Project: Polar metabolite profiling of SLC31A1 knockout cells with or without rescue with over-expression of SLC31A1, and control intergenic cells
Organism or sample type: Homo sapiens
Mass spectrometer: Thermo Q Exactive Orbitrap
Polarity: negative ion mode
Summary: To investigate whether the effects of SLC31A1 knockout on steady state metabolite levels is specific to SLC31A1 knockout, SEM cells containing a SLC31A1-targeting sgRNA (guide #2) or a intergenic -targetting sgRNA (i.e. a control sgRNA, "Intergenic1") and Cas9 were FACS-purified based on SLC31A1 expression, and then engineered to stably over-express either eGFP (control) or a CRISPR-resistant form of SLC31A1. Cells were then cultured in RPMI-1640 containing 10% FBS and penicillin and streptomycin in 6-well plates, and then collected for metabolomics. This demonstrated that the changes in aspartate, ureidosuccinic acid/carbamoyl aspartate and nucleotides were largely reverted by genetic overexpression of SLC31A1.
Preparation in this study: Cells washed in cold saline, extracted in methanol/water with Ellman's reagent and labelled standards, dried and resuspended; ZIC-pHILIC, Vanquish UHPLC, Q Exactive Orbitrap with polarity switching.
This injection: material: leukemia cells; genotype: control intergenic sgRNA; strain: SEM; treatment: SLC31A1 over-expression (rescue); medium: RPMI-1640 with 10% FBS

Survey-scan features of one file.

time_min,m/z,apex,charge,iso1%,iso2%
5.85,232.973,6.5e5,-,-,-
5.85,320.006,5.4e5,-,-,-
5.85,240.992,5.2e5,-,-,-
5.93,137.104,4.3e6,-,-,-
5.93,276.987,3.5e6,-,-,-
5.93,494.890,3.4e6,-,-,-
5.93,107.036,3.4e6,-,-,-
5.93,462.918,3.2e6,-,-,-
5.93,260.992,2.8e6,-,-,-
5.93,145.052,2.8e6,-,-,-
5.93,319.003,2.7e6,-,-,-
5.93,132.057,2.2e6,-,-,-
5.93,426.937,1.9e6,-,-,-
5.93,286.919,1.4e6,-,-,-
5.93,171.067,1.4e6,-,-,-
5.93,321.985,1.4e6,-,-,-
5.93,118.041,1.4e6,-,-,-
5.93,176.056,1.3e6,-,-,-
5.93,163.062,1.3e6,-,-,-
5.93,116.025,1.1e6,-,-,-
5.93,121.052,1.1e6,-,-,-
5.93,277.995,1.1e6,-,-,-
5.93,159.067,1.1e6,-,-,-
5.93,133.052,9.6e5,-,-,-
5.93,201.077,9.3e5,-,-,-
5.93,175.062,9.3e5,-,-,-
5.93,105.046,8.2e5,-,-,-
5.93,242.103,8.2e5,-,-,-
5.93,150.067,7.9e5,-,-,-
5.93,147.067,7.1e5,-,-,-
5.93,119.025,6.5e5,-,-,-
5.96,91.030,1.4e6,-,-,-
5.96,117.020,8.2e5,-,-,-
5.96,198.004,5.8e5,-,-,-
5.96,108.020,5.7e5,-,-,-
5.96,107.025,4.8e5,-,-,-
5.99,396.969,3.3e6,-,-,-
5.99,275.979,2.1e6,-,-,-
5.99,303.974,1.9e6,-,-,-
5.99,273.005,1.8e6,-,-,-
